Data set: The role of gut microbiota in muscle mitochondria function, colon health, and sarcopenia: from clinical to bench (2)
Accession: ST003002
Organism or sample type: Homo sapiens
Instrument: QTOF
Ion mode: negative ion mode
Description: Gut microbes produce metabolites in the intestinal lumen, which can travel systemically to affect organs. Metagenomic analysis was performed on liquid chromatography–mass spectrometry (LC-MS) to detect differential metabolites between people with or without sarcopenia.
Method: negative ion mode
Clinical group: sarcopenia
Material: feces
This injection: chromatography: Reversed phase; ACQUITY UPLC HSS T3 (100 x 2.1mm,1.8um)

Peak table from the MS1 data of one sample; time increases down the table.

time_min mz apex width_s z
8.89 396.201 3.7e2 2 -
8.90 333.205 4.5e2 2 -
8.90 102.924 3.4e2 10 -
8.91 495.277 5.9e2 10 -
8.91 471.346 4.1e2 2 -
8.93 114.949 3.9e2 14 -
8.93 201.802 3.8e2 22 -
8.93 119.948 3.3e2 2 -
8.94 255.821 2.7e2 5 -
8.95 465.302 4.6e2 135 -
8.96 141.017 8.5e2 52 -
8.97 185.154 1.1e3 4 -
8.98 478.292 1.1e3 6 1
8.99 355.263 3.8e2 11 -
8.99 119.947 2.8e2 3 -
9.00 295.226 4.3e2 2 -
9.01 199.170 1.6e3 40 -
9.01 160.936 3.8e2 25 -
9.02 269.211 1.9e3 6 1
9.03 525.322 2.9e2 3 -
9.05 307.203 4.6e2 2 -
9.08 429.296 6.1e2 5 -
9.08 82.954 3.6e2 26 -
9.10 373.205 6.1e2 14 -
9.10 114.949 3.8e2 5 -
9.10 539.338 3.7e2 8 -
9.11 466.295 4.0e2 7 -
9.11 204.971 3.4e2 3 -
9.12 401.264 8.1e2 3 -
9.13 460.267 3.4e2 2 -
9.15 211.170 3.8e2 3 -
9.15 301.128 3.4e2 6 -
9.15 170.887 2.9e2 4 -
9.16 593.313 3.8e2 6 -
9.17 212.910 3.9e2 14 -
9.17 291.195 3.9e2 2 -
9.17 508.317 3.0e2 7 -
9.18 293.211 5.3e2 4 -
9.18 164.836 3.7e2 7 -
9.20 213.186 9.1e2 10 -
9.23 455.315 1.4e3 3 1
9.23 255.196 5.2e2 36 -
9.23 253.794 3.2e2 12 -
9.24 155.865 8.0e2 44 -
9.25 333.219 5.8e2 5 -
9.25 466.295 4.6e2 5 -
9.25 101.925 3.8e2 34 -
9.25 335.218 3.8e2 2 -
9.25 401.263 3.6e2 2 -
9.25 241.793 3.0e2 2 -
9.26 137.892 1.3e3 6 -
9.26 433.247 5.5e2 4 -
9.26 847.643 4.4e2 2 -
9.27 560.191 1.2e3 2 1
9.27 773.567 1.1e3 3 1
9.27 536.129 4.3e2 3 -
9.27 538.128 4.0e2 3 -
9.27 557.200 3.8e2 2 -
9.27 515.207 3.1e2 3 -
9.28 471.277 5.6e2 4 -
9.28 138.890 4.3e2 5 -
9.29 460.266 1.4e3 5 1
9.29 435.310 9.6e2 5 -
9.29 458.294 3.2e2 3 -
9.30 103.977 9.1e2 12 -
9.30 457.292 6.4e2 5 -
9.30 983.989 3.3e2 8 -
9.30 462.297 1.2e3 4 -
9.30 218.876 3.0e2 8 -
9.35 568.360 8.4e2 4 -
9.35 544.315 5.6e2 5 -
9.35 571.334 8.7e2 5 -
9.35 626.274 5.0e2 5 -
9.36 59.015 4.3e2 24 -
9.37 471.345 6.4e2 4 -
9.38 545.321 4.1e2 3 -
9.40 146.966 1.2e3 80 -
9.40 376.261 6.8e2 3 -
9.40 403.280 8.0e2 4 -
9.40 454.276 3.6e2 2 -
9.40 400.305 3.3e2 2 -
9.40 983.989 2.8e2 7 -
9.41 373.274 1.2e3 4 -
9.41 433.294 3.5e2 2 -
9.42 201.025 2.9e2 10 -
9.43 160.936 3.3e2 7 -
9.44 199.170 5.5e2 5 -
9.44 197.906 3.3e2 9 -
9.45 351.253 1.7e3 4 1
9.50 508.316 5.5e2 15 -
9.51 391.280 1.6e3 4 -
9.51 388.305 7.1e2 4 -
9.52 364.261 8.0e2 6 -
9.52 201.906 4.8e2 71 -
9.52 442.276 4.7e2 5 -
9.52 366.258 3.8e2 2 -
9.53 211.170 7.9e2 4 -
9.55 237.185 4.8e2 2 -
9.56 281.173 8.2e2 4 -
9.56 284.147 3.8e2 2 -
9.57 197.962 5.1e2 132 -
9.57 255.196 3.3e2 4 -
9.58 983.989 3.1e2 21 -
9.58 164.836 3.0e2 2 -
9.59 119.947 3.0e2 5 -
9.60 205.159 1.5e3 3 -
9.60 426.248 5.6e2 3 -
9.60 213.186 1.0e3 22 -
9.60 457.330 5.4e2 3 -
9.61 521.292 6.2e2 29 -
9.62 249.185 4.1e2 3 -
9.63 101.925 3.8e2 13 -
9.65 331.203 3.3e2 4 -
9.65 377.230 2.9e2 2 -
9.66 281.247 6.7e2 8 -
9.66 253.793 5.0e2 18 -
9.66 620.284 3.9e2 5 -
9.67 227.201 3.9e2 15 -
9.71 335.235 8.9e2 3 -
9.72 212.910 8.0e2 7 -
9.73 463.180 5.5e2 4 -
9.73 82.954 4.4e2 5 -
9.73 162.913 4.3e2 11 -
9.73 214.859 3.6e2 3 -
9.74 845.626 1.7e3 3 1
9.74 457.292 3.4e2 7 -
9.74 217.854 8.1e2 3 -
9.74 575.138 6.2e2 2 1
9.74 867.610 5.4e2 3 -
9.74 515.206 5.1e2 5 -
9.74 216.880 4.0e2 4 -
9.75 716.581 5.3e2 2 -
9.75 311.167 3.3e2 3 -
9.76 460.267 1.6e3 6 1
9.76 414.266 6.2e2 5 -
9.76 199.850 5.6e2 4 -
9.77 433.248 6.2e2 5 -
9.79 101.925 4.4e2 21 -
9.79 114.989 2.8e2 5 -
9.82 347.280 9.3e2 2 -
9.82 155.865 8.3e2 23 -
9.82 323.235 8.1e2 3 -
9.83 253.793 4.7e2 4 -
9.84 381.261 7.9e2 5 -
9.84 236.816 3.8e2 12 -
9.84 384.235 1.6e3 4 -
9.84 153.868 1.2e3 28 -
9.84 621.504 6.0e2 2 -
9.85 399.183 4.9e2 3 -
9.86 357.216 6.1e2 4 -
9.86 508.316 3.0e2 4 -
9.87 255.791 4.1e2 4 -
9.89 138.890 5.0e2 18 -
9.89 980.012 3.4e2 10 -
9.90 59.014 3.5e2 5 -
9.92 473.198 1.3e3 2 -
9.92 433.295 4.3e2 3 -
9.92 325.232 2.9e2 2 -
9.93 747.554 1.7e3 3 1
9.93 323.235 1.2e3 3 -
9.93 347.279 8.6e2 5 -
9.93 469.259 3.2e2 3 -
9.94 458.251 7.3e2 3 -
9.94 617.382 4.7e2 3 -
9.97 333.219 5.8e2 3 -
9.98 201.906 4.9e2 46 -
9.98 209.948 3.0e2 3 -
9.98 405.296 2.7e2 4 -
9.99 389.269 5.4e2 3 -
9.99 227.201 4.9e2 7 -
10.00 214.189 5.5e2 4 -
10.00 174.967 2.8e2 10 -
10.02 59.015 3.2e2 2 -
10.03 265.147 9.3e2 7 -
10.06 469.330 4.2e2 2 -
10.07 433.217 3.3e2 8 -
10.09 382.220 1.1e3 5 -
10.09 379.245 7.0e2 7 -
10.09 549.287 5.6e2 4 -
10.09 355.201 4.9e2 3 -
10.09 397.166 4.2e2 3 -
10.10 378.277 7.3e2 5 -
10.10 138.890 4.0e2 3 -
10.10 114.990 2.7e2 7 -
10.11 405.296 1.7e3 5 1
10.11 439.245 8.7e2 8 -
10.11 101.925 4.3e2 4 -
10.11 380.274 3.2e2 2 -
10.13 535.308 1.6e3 7 -
10.13 213.186 8.8e2 4 -
10.14 980.011 2.9e2 3 -
10.15 536.312 5.5e2 8 -
10.16 439.320 9.1e2 4 -
10.16 174.967 3.9e2 9 -
10.16 355.202 3.3e2 2 -
10.17 521.292 1.8e3 6 1
10.17 319.226 5.8e2 2 -
10.19 617.382 8.7e2 3 1
10.20 467.314 4.0e2 3 -
10.21 251.201 7.9e2 4 -
